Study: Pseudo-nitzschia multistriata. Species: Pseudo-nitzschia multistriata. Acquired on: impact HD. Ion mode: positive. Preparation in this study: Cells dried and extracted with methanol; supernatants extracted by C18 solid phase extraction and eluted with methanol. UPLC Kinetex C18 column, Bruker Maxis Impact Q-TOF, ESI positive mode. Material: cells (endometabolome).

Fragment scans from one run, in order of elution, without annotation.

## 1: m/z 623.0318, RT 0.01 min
- s (> 50 %): 540.0029, 623.0317
- m (10–50 %): 393.9621, 413.9703, 415.9636, 455.9807, 475.9881, 477.9832, 541.0045, 558.0150

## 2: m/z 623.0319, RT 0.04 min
- s (> 50 %): 540.0020, 623.0314
- m (10–50 %): 393.9622, 413.9689, 415.9656, 455.9818, 475.9884, 477.9839, 558.0151
- w (≤ 10 %): 331.9435

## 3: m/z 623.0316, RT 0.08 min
- s (> 50 %): 540.0033, 623.0323
- m (10–50 %): 331.9419, 393.9616, 415.9638, 455.9812, 475.9883, 477.9859, 541.0079, 558.0138

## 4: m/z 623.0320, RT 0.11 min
- s (> 50 %): 540.0035, 623.0314
- m (10–50 %): 331.9430, 393.9626, 413.9692, 415.9641, 455.9820, 475.9882, 477.9852, 558.0155

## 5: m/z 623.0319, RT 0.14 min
- s (> 50 %): 540.0030, 623.0319
- m (10–50 %): 393.9624, 413.9690, 415.9637, 455.9804, 475.9888, 477.9850, 541.0068, 558.0146

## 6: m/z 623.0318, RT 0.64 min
- s (> 50 %): 540.0031, 623.0323
- m (10–50 %): 331.9419, 393.9631, 415.9651, 455.9822, 475.9889, 477.9836, 541.0056, 558.0150

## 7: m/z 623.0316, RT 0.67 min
- s (> 50 %): 540.0035, 623.0320
- m (10–50 %): 393.9621, 413.9689, 415.9643, 455.9821, 475.9883, 477.9839, 541.0065, 558.0141

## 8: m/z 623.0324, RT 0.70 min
- s (> 50 %): 540.0033, 623.0323
- m (10–50 %): 331.9430, 393.9619, 413.9694, 415.9662, 455.9831, 475.9894, 477.9843, 558.0148

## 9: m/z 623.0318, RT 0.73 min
- s (> 50 %): 540.0030, 623.0323
- m (10–50 %): 331.9437, 393.9616, 413.9687, 415.9648, 455.9814, 475.9884, 477.9843, 558.0159

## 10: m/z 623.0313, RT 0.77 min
- s (> 50 %): 540.0034, 623.0317
- m (10–50 %): 393.9615, 413.9699, 415.9639, 455.9813, 475.9887, 477.9838, 541.0065, 558.0137

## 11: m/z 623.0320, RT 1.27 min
- s (> 50 %): 540.0033, 623.0321
- m (10–50 %): 331.9417, 393.9627, 413.9693, 455.9800, 475.9893, 477.9843, 541.0056, 558.0153

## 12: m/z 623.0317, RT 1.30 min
- s (> 50 %): 540.0032, 623.0318
- m (10–50 %): 393.9625, 413.9698, 415.9646, 455.9810, 475.9892, 477.9841, 558.0157
- w (≤ 10 %): 331.9420

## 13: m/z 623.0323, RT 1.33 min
- s (> 50 %): 540.0032, 623.0317
- m (10–50 %): 393.9625, 413.9681, 415.9651, 455.9802, 475.9881, 477.9854, 541.0056, 558.0154

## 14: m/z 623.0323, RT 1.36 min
- s (> 50 %): 540.0043, 623.0318
- m (10–50 %): 331.9414, 393.9623, 413.9696, 415.9656, 455.9829, 475.9880, 477.9847, 558.0150

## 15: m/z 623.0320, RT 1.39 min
- s (> 50 %): 540.0034, 623.0315
- m (10–50 %): 393.9616, 413.9689, 415.9644, 455.9826, 475.9881, 477.9844, 541.0065, 558.0130

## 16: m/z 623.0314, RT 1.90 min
- s (> 50 %): 540.0037, 623.0317
- m (10–50 %): 331.9420, 393.9622, 413.9682, 415.9659, 455.9809, 475.9882, 477.9850, 558.0146

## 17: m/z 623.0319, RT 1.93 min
- s (> 50 %): 540.0032, 623.0319
- m (10–50 %): 331.9418, 393.9627, 413.9693, 455.9829, 475.9886, 477.9834, 541.0061, 558.0148

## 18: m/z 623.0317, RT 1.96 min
- s (> 50 %): 540.0031, 623.0323
- m (10–50 %): 393.9622, 413.9695, 415.9659, 455.9824, 475.9879, 477.9843, 541.0062, 558.0152

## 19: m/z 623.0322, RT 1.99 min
- s (> 50 %): 540.0032, 623.0316
- m (10–50 %): 331.9423, 393.9626, 413.9688, 415.9654, 455.9822, 475.9891, 477.9850, 558.0151

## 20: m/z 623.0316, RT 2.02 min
- s (> 50 %): 540.0037, 623.0325
- m (10–50 %): 331.9421, 393.9621, 413.9703, 415.9653, 455.9810, 475.9882, 477.9846, 558.0142

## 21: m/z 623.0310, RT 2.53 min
- s (> 50 %): 540.0026, 623.0314
- m (10–50 %): 393.9623, 413.9685, 415.9641, 455.9809, 475.9897, 477.9850, 541.0054, 558.0154

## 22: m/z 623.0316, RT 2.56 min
- s (> 50 %): 540.0037, 623.0316
- m (10–50 %): 331.9411, 393.9620, 413.9692, 415.9666, 455.9814, 475.9878, 477.9841, 558.0147

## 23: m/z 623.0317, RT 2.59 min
- s (> 50 %): 540.0027, 623.0319
- m (10–50 %): 393.9615, 413.9704, 415.9654, 455.9816, 475.9896, 477.9847, 558.0143
- w (≤ 10 %): 541.0055

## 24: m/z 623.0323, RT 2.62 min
- s (> 50 %): 540.0038, 623.0320
- m (10–50 %): 331.9423, 393.9610, 413.9686, 415.9646, 455.9834, 475.9875, 477.9848, 558.0145

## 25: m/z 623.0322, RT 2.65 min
- s (> 50 %): 540.0029, 623.0319
- m (10–50 %): 393.9624, 413.9696, 415.9628, 455.9825, 475.9883, 477.9842, 541.0064, 558.0128

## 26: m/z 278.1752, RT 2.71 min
- s (> 50 %): 105.0359, 117.0378, 191.0630, 205.0791, 218.0889, 233.1140
- m (10–50 %): 91.0181, 155.0585, 179.0611, 203.0641

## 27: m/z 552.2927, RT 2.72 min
- s (> 50 %): 184.0497
- m (10–50 %): 104.0720, 278.1745, 534.2826, 552.2889
- w (≤ 10 %): 185.0559, 186.0540, 277.1639

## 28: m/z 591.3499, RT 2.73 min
- s (> 50 %): 278.1749
- m (10–50 %): 233.1139, 279.1788
- w (≤ 10 %): 105.0353, 234.1147

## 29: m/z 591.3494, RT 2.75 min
- s (> 50 %): 278.1753
- m (10–50 %): 233.1144, 279.1776
- w (≤ 10 %): 234.1194

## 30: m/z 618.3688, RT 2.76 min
- s (> 50 %): 278.1749, 540.0033
- m (10–50 %): 279.1779, 331.9420, 393.9623, 413.9684, 455.9845, 475.9891, 477.9840, 558.0146

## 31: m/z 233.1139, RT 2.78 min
- s (> 50 %): 191.0628, 203.0632, 204.0711, 205.0794, 217.0806, 218.0891
- m (10–50 %): 91.0180, 155.0590, 178.0555, 233.1138

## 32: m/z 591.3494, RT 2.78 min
- s (> 50 %): 278.1753
- m (10–50 %): 233.1138, 279.1788

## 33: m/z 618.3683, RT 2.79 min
- s (> 50 %): 278.1754, 540.0037
- m (10–50 %): 279.1805, 331.9424, 393.9612, 415.9647, 455.9840, 475.9882, 477.9843, 558.0139

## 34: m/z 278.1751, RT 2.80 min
- s (> 50 %): 105.0362, 117.0376, 191.0627, 205.0798, 218.0891
- m (10–50 %): 91.0175, 155.0591, 203.0636, 204.0713, 233.1134

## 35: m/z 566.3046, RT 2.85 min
- s (> 50 %): 184.0496
- m (10–50 %): 537.3007
- w (≤ 10 %): 86.0572, 104.0724, 124.9717, 186.0536, 233.0973, 291.1482, 325.1471, 355.1746

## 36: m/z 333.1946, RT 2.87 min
- s (> 50 %): 109.0679
- m (10–50 %): 107.0517, 135.0504, 163.0492
- w (≤ 10 %): 67.0141, 79.0161, 110.0722, 119.0546, 127.0809, 137.0679

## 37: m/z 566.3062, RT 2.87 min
- s (> 50 %): 184.0492
- m (10–50 %): 104.0715, 537.2955, 566.3093
- w (≤ 10 %): 124.9704, 127.0038, 185.0553, 534.2849, 538.3095, 548.2900

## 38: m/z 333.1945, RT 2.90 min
- s (> 50 %): 109.0675
- m (10–50 %): 107.0516, 110.0703, 135.0517, 137.0666, 163.0503
- w (≤ 10 %): 133.0714, 149.0349, 159.0891, 315.1813

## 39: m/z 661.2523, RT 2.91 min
- s (> 50 %): 619.2397, 620.2469
- m (10–50 %): 329.1420, 559.2211, 560.2246, 587.2142, 621.2394, 661.2535
- w (≤ 10 %): 532.2216, 629.2206

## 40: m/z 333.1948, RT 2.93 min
- s (> 50 %): 109.0676
- m (10–50 %): 107.0522, 135.0508, 163.0491
- w (≤ 10 %): 105.0349, 110.0722, 117.0375, 127.0814, 133.0725, 137.0666

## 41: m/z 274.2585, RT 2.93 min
- s (> 50 %): 274.2588
- m (10–50 %): 88.0382, 106.0521, 256.2474
- w (≤ 10 %): 70.0260, 85.0639, 102.0577, 105.0380, 212.2168, 257.2517

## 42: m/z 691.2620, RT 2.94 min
- s (> 50 %): 691.2620
- m (10–50 %): 355.1763, 356.1830, 600.2281, 601.2175, 659.2385, 660.2408, 661.2530, 674.2573
- w (≤ 10 %): 513.1796

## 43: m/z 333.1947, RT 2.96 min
- s (> 50 %): 109.0684, 135.0504
- m (10–50 %): 105.0375, 107.0509, 110.0712, 137.0661, 163.0499
- w (≤ 10 %): 91.0175, 119.0533, 149.0679

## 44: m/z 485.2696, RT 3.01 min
- s (> 50 %): 184.0496
- m (10–50 %): 104.0729, 124.9688
- w (≤ 10 %): 86.0591, 185.0530, 470.2627

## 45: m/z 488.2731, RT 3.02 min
- s (> 50 %): 184.0500
- m (10–50 %): 104.0729, 124.9687
- w (≤ 10 %): 86.0593, 185.0536, 258.0932, 488.2715

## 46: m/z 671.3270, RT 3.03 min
- s (> 50 %): 671.3250
- m (10–50 %): 509.2659
- w (≤ 10 %): 169.0604, 173.1045, 184.0495, 341.1498, 347.0772, 421.1296, 510.2688, 669.3123

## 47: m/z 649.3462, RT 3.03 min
- s (> 50 %): 233.1718
- m (10–50 %): 121.0698, 133.0717, 135.0865, 149.1044, 215.1595, 216.1638, 234.1748, 307.2127, 325.2228

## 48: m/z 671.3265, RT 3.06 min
- s (> 50 %): 671.3257
- m (10–50 %): 509.2722
- w (≤ 10 %): 184.0535, 253.1216, 311.1348, 320.1447, 323.1273, 510.2699, 517.2256, 669.3197

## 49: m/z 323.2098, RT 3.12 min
- s (> 50 %): 91.0177, 105.0361, 119.0536, 133.0715, 145.0730, 147.0888, 213.1433
- m (10–50 %): 121.0696, 131.0550, 171.0928

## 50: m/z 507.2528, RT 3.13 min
- s (> 50 %): 507.2527
- m (10–50 %): 184.0495
- w (≤ 10 %): 107.0524, 124.9688, 131.0637, 137.0653, 165.0707, 185.0532

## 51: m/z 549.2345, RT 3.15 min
- s (> 50 %): 213.1431, 231.1554
- m (10–50 %): 131.0547, 133.0711, 135.0875, 145.0726, 147.0883, 203.1574, 232.1592, 323.2090

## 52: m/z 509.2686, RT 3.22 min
- s (> 50 %): 184.0495, 509.2682
- m (10–50 %): 185.0520
- w (≤ 10 %): 104.0723, 127.0022, 128.0083, 305.1944, 311.2472, 324.2478, 507.2521

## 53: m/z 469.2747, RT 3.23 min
- s (> 50 %): 184.0496
- m (10–50 %): 79.0155, 93.0347, 97.0301, 100.0778, 119.0543, 135.0853, 149.1027, 236.1284, 311.2445

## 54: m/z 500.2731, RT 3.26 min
- s (> 50 %): 184.0492
- m (10–50 %): 86.0594, 104.0733, 124.9678, 185.0547, 186.0540, 187.0595, 311.2489, 498.3719
- w (≤ 10 %): 497.3272

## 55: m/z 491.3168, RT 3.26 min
- s (> 50 %): 184.0497
- m (10–50 %): 104.0728
- w (≤ 10 %): 86.0592, 124.9688, 185.0533, 258.0938, 311.2448, 476.3083

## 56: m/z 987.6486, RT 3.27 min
- s (> 50 %): 494.3204
- m (10–50 %): 104.0731, 184.0498, 495.3223
- w (≤ 10 %): 185.0529, 476.3106, 477.3098, 496.3289, 987.6478

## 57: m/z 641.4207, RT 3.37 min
- s (> 50 %): 157.0736, 165.0655, 203.1221, 215.1225, 221.1336, 549.3551, 641.4198
- m (10–50 %): 143.0574, 159.0906, 209.1122

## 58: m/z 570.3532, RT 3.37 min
- s (> 50 %): 184.0500
- m (10–50 %): 104.0729, 570.3541
- w (≤ 10 %): 86.0595, 124.9692, 185.0529, 258.0922, 552.3441

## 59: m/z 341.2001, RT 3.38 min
- s (> 50 %): 159.0547
- m (10–50 %): 105.0355, 131.0552, 143.0573, 160.0571, 281.1745
- w (≤ 10 %): 119.0539, 129.0380, 145.0717, 157.0735

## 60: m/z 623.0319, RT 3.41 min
- s (> 50 %): 540.0038, 623.0325
- m (10–50 %): 393.9618, 413.9693, 415.9644, 455.9809, 475.9865, 477.9846, 541.0089, 558.0141

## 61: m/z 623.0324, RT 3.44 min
- s (> 50 %): 540.0041, 623.0327
- m (10–50 %): 331.9412, 393.9622, 415.9642, 455.9808, 475.9886, 477.9845, 541.0049, 558.0148

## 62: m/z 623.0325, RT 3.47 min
- s (> 50 %): 540.0029, 623.0318
- m (10–50 %): 351.9489, 393.9618, 413.9693, 415.9667, 455.9811, 475.9900, 477.9830, 558.0160

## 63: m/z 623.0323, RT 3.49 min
- s (> 50 %): 540.0040, 623.0322
- m (10–50 %): 393.9618, 413.9690, 415.9651, 455.9812, 475.9880, 477.9841, 541.0059, 558.0150

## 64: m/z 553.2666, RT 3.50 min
- s (> 50 %): 217.1753, 235.1875
- m (10–50 %): 121.0684, 123.0859, 133.0727, 135.0858, 137.1030, 151.1187, 218.1742, 325.2242

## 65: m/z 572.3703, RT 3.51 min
- s (> 50 %): 184.0503, 349.2248
- m (10–50 %): 95.0491, 104.0738, 121.0701, 123.0117, 217.1705, 218.1796, 235.1871, 309.2290

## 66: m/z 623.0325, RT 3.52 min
- s (> 50 %): 540.0040, 623.0316
- m (10–50 %): 331.9398, 393.9633, 455.9832, 475.9893, 477.9845, 558.0127
- w (≤ 10 %): 413.9700, 541.0078

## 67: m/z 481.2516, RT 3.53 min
- s (> 50 %): 309.2300
- m (10–50 %): 81.0325, 154.9829, 310.2329
- w (≤ 10 %): 95.0509, 109.0696, 121.0696, 123.0859, 172.9960, 235.1863

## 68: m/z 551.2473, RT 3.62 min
- s (> 50 %): 325.2233
- m (10–50 %): 184.0490, 326.2238
- w (≤ 10 %): 133.0742, 185.0536, 248.9803, 298.3322, 481.2191

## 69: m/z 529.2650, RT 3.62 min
- s (> 50 %): 211.1854, 285.2283
- m (10–50 %): 95.0490, 109.0679, 123.0858, 137.1042, 207.0796, 212.1868, 286.2333
- w (≤ 10 %): 190.9749

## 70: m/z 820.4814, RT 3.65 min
- s (> 50 %): 184.0495, 277.1659, 661.4445
- m (10–50 %): 137.0297, 249.1664, 278.1681, 351.2032, 385.2675, 662.4525, 679.4608

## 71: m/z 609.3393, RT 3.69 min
- s (> 50 %): 609.3403
- m (10–50 %): 591.2587, 606.4291
- w (≤ 10 %): 519.2354, 520.2481, 549.1785, 549.2474, 550.2595, 592.2701, 607.2950

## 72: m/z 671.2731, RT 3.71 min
- s (> 50 %): 567.2605, 599.2850, 671.2745
- m (10–50 %): 184.0504, 507.2342, 508.2430, 568.2610, 600.2929, 639.2486, 669.2925

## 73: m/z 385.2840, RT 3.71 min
- s (> 50 %): 385.2827
- w (≤ 10 %): 135.0860, 169.0623

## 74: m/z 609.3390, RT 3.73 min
- s (> 50 %): 609.3402
- m (10–50 %): 115.0542
- w (≤ 10 %): 319.2617, 337.2722, 338.2573, 355.2817, 569.2416, 571.2505, 607.2584, 607.3191

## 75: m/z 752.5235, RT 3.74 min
- s (> 50 %): 146.9534, 184.0500, 569.4530
- m (10–50 %): 547.4700, 570.4575, 693.4498, 694.4562, 752.5240
- w (≤ 10 %): 86.0590, 548.4744

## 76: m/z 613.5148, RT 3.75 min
- s (> 50 %): 115.0545, 337.2748
- m (10–50 %): 116.0382, 116.0577, 319.2634, 338.2604, 355.2877, 569.2449, 610.3407, 613.5204

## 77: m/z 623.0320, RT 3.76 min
- s (> 50 %): 540.0032, 623.0335
- m (10–50 %): 393.9621, 413.9681, 415.9660, 455.9829, 475.9886, 477.9843, 541.0052, 558.0143

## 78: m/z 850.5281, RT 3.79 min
- s (> 50 %): 184.0506
- m (10–50 %): 667.4528, 850.5236
- w (≤ 10 %): 185.0559, 283.9874, 305.9624, 351.2354, 417.1940, 668.4677, 669.4683

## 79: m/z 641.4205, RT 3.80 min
- s (> 50 %): 109.0679, 147.0527, 149.0677, 215.1229
- m (10–50 %): 119.0537, 135.0509, 157.0744, 159.0543, 173.1077, 199.1261

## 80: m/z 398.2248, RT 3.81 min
- s (> 50 %): 148.9955, 240.0838
- m (10–50 %): 241.0869, 252.0479, 266.0644, 267.0732, 268.0803, 269.0854, 398.2242
- w (≤ 10 %): 296.1123

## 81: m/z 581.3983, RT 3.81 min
- s (> 50 %): 109.0677
- m (10–50 %): 119.0542, 143.0559, 145.0728, 147.0517, 149.0690, 157.0746, 197.1109, 215.1206, 537.2462

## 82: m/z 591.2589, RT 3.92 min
- s (> 50 %): 591.2590
- m (10–50 %): 531.2347, 532.2421, 589.2434
- w (≤ 10 %): 473.2270, 487.2433, 488.2473, 529.2203, 533.2490, 534.2543

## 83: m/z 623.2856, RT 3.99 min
- s (> 50 %): 591.2592, 623.2867
- m (10–50 %): 531.2361, 532.2401, 549.2476, 550.2498, 559.2322, 560.2366, 592.2615, 621.2716

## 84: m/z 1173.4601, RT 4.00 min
- s (> 50 %): 587.2270
- m (10–50 %): 588.2311, 589.2404, 593.2762
- w (≤ 10 %): 590.2419

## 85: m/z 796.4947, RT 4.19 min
- s (> 50 %): 184.0495
- m (10–50 %): 146.9539, 613.4215, 614.4270, 793.4803
- w (≤ 10 %): 185.0523, 737.4191, 792.4816, 794.4870, 796.4944

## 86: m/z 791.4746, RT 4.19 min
- s (> 50 %): 791.4745
- m (10–50 %): 184.0497, 489.2419, 543.2908
- w (≤ 10 %): 146.9548, 305.1959, 490.2437, 491.2480, 544.2946, 613.4210

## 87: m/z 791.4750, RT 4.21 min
- s (> 50 %): 791.4753
- m (10–50 %): 184.0501, 489.2413, 543.2933
- w (≤ 10 %): 146.9544, 305.1985, 467.2630, 490.2451, 544.2946, 613.4269

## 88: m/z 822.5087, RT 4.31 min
- s (> 50 %): 639.4378
- m (10–50 %): 86.0598, 146.9542, 184.0489, 617.4640, 640.4429, 763.4361, 764.4380, 822.5132
- w (≤ 10 %): 461.2046

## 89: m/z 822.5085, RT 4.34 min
- s (> 50 %): 184.0499, 639.4385, 640.4422
- m (10–50 %): 146.9528, 617.4541, 641.4550, 763.4344, 764.4550, 822.5101
- w (≤ 10 %): 86.0591

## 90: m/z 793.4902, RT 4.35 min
- s (> 50 %): 793.4896
- m (10–50 %): 491.2582, 543.2908
- w (≤ 10 %): 96.9938, 135.0862, 184.0505, 307.2136, 469.2725, 492.2609, 544.2904

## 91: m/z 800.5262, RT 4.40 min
- s (> 50 %): 184.0502
- m (10–50 %): 146.9536, 615.4364, 616.4427, 739.4337, 798.5088
- w (≤ 10 %): 185.0537, 593.4531, 740.4388, 800.5187

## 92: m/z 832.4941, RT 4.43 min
- s (> 50 %): 691.4716
- m (10–50 %): 120.9351, 163.9822, 184.0492, 669.4917, 692.4739, 693.4776, 789.4460, 790.4518, 832.4937

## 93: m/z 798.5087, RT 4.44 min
- s (> 50 %): 146.9543, 184.0503, 615.4376
- m (10–50 %): 593.4526, 616.4412, 739.4326, 740.4349, 798.5087
- w (≤ 10 %): 86.0592, 795.5051

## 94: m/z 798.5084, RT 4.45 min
- s (> 50 %): 146.9537, 615.4385
- m (10–50 %): 184.0502, 593.4554, 616.4408, 739.4337, 740.4365, 798.5091
- w (≤ 10 %): 86.0589, 594.4606

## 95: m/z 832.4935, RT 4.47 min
- s (> 50 %): 184.0504, 691.4695
- m (10–50 %): 120.9332, 163.9823, 669.4922, 692.4728, 693.4739, 789.4518, 832.4936
- w (≤ 10 %): 173.0536

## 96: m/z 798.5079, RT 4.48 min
- s (> 50 %): 146.9539, 615.4384
- m (10–50 %): 184.0493, 593.4590, 616.4416, 739.4332, 740.4387, 795.5049, 796.5134, 798.5076

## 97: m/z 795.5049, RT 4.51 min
- s (> 50 %): 795.5050
- m (10–50 %): 146.9537, 493.2731, 615.4392, 739.4332
- w (≤ 10 %): 184.0515, 494.2774, 543.2881, 616.4405, 740.4465

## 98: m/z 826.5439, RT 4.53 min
- s (> 50 %): 184.0494
- m (10–50 %): 146.9534, 641.4531, 642.4555, 765.4438, 824.5247
- w (≤ 10 %): 86.0599, 124.9692, 766.4460, 826.5362

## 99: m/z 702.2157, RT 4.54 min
- s (> 50 %): 299.0486, 355.0594
- m (10–50 %): 223.0444, 225.0240, 284.9952, 356.0610, 357.0575, 359.0188, 360.0181, 371.0916

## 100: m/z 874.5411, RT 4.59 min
- s (> 50 %): 691.4724
- m (10–50 %): 146.9540, 669.4952, 692.4737, 693.4738, 815.4670, 816.4681, 874.5407
- w (≤ 10 %): 86.0594, 670.4902

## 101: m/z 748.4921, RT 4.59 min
- s (> 50 %): 745.4894, 746.4924
- m (10–50 %): 146.9539, 184.0489, 491.2578, 543.4370, 565.4205, 566.4235, 689.4186, 748.4908

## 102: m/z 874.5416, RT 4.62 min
- s (> 50 %): 691.4720
- m (10–50 %): 146.9535, 669.4941, 692.4810, 815.4695, 816.4737, 874.5480
- w (≤ 10 %): 86.0602, 693.4830, 817.4770

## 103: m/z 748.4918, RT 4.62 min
- s (> 50 %): 184.0503
- m (10–50 %): 146.9543, 543.4442, 565.4197, 566.4269, 689.4146, 690.4196, 745.4904, 748.4946
- w (≤ 10 %): 86.0602

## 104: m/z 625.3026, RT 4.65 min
- s (> 50 %): 622.0303
- m (10–50 %): 491.2013, 540.0027, 551.2623, 552.2659, 578.2522, 623.0290, 625.3022
- w (≤ 10 %): 393.9623, 463.2091

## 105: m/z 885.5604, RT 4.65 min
- s (> 50 %): 885.5593
- m (10–50 %): 657.3459
- w (≤ 10 %): 285.2285, 311.2476, 521.4382, 631.3386, 632.3361, 658.3381, 659.3540, 798.4973

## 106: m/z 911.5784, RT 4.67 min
- s (> 50 %): 911.5771
- m (10–50 %): 657.3499
- w (≤ 10 %): 311.2411, 312.2477, 347.0856, 495.2856, 547.4686, 548.4745, 658.3518, 749.5229

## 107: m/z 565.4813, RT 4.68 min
- s (> 50 %): 311.2456
- m (10–50 %): 312.2491, 547.4698
- w (≤ 10 %): 95.0513, 121.0697, 135.0878, 219.1902, 237.2027, 282.2633, 310.2979

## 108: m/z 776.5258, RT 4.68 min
- s (> 50 %): 184.0498
- m (10–50 %): 146.9545, 591.4393
- w (≤ 10 %): 124.9683, 185.0530, 592.4337, 715.4363, 716.4401, 774.5101, 776.5200

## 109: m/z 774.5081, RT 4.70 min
- s (> 50 %): 146.9536, 184.0506, 591.4387
- m (10–50 %): 569.4547, 592.4429, 715.4332, 716.4327, 771.5085, 772.5076, 774.5107

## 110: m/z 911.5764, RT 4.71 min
- s (> 50 %): 911.5748
- w (≤ 10 %): 548.4623, 642.4448, 655.3271, 656.3396, 657.3509, 659.3651, 715.4262

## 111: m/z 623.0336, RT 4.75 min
- s (> 50 %): 540.0043, 623.0327
- m (10–50 %): 331.9409, 373.9506, 393.9613, 413.9671, 415.9628, 477.9847, 541.0036, 558.0125

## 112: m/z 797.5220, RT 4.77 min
- s (> 50 %): 797.5206
- m (10–50 %): 184.0501, 495.2891
- w (≤ 10 %): 237.1996, 311.2457, 312.2509, 473.3066, 496.2908, 543.2912, 544.2920

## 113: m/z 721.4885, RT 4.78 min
- s (> 50 %): 721.4902
- m (10–50 %): 184.0498, 439.1991, 469.2682, 493.2742, 495.2636, 551.3260, 552.3320, 607.3957
- w (≤ 10 %): 608.3973

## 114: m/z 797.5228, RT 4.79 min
- s (> 50 %): 184.0500, 797.5198
- m (10–50 %): 495.2935, 543.2924
- w (≤ 10 %): 146.9520, 359.2448, 496.2955, 544.2923, 615.4438, 616.4440

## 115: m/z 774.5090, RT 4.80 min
- s (> 50 %): 146.9536, 184.0494, 591.4381
- m (10–50 %): 311.2451, 569.4576, 570.4625, 592.4421, 715.4349, 716.4327, 774.5082

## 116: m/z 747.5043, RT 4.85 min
- s (> 50 %): 184.0497, 747.5051
- m (10–50 %): 493.2719, 495.2866
- w (≤ 10 %): 86.0589, 124.9690, 146.9539, 494.2785, 496.2927, 565.4182

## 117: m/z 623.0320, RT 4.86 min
- s (> 50 %): 540.0040, 623.0314
- m (10–50 %): 331.9385, 393.9657, 413.9707, 455.9810, 475.9938, 477.9843, 541.0034, 558.0155

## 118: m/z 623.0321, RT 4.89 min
- s (> 50 %): 540.0057, 623.0323
- m (10–50 %): 393.9620, 413.9644, 455.9829, 475.9875, 477.9815, 558.0170
- w (≤ 10 %): 289.9300, 415.9661
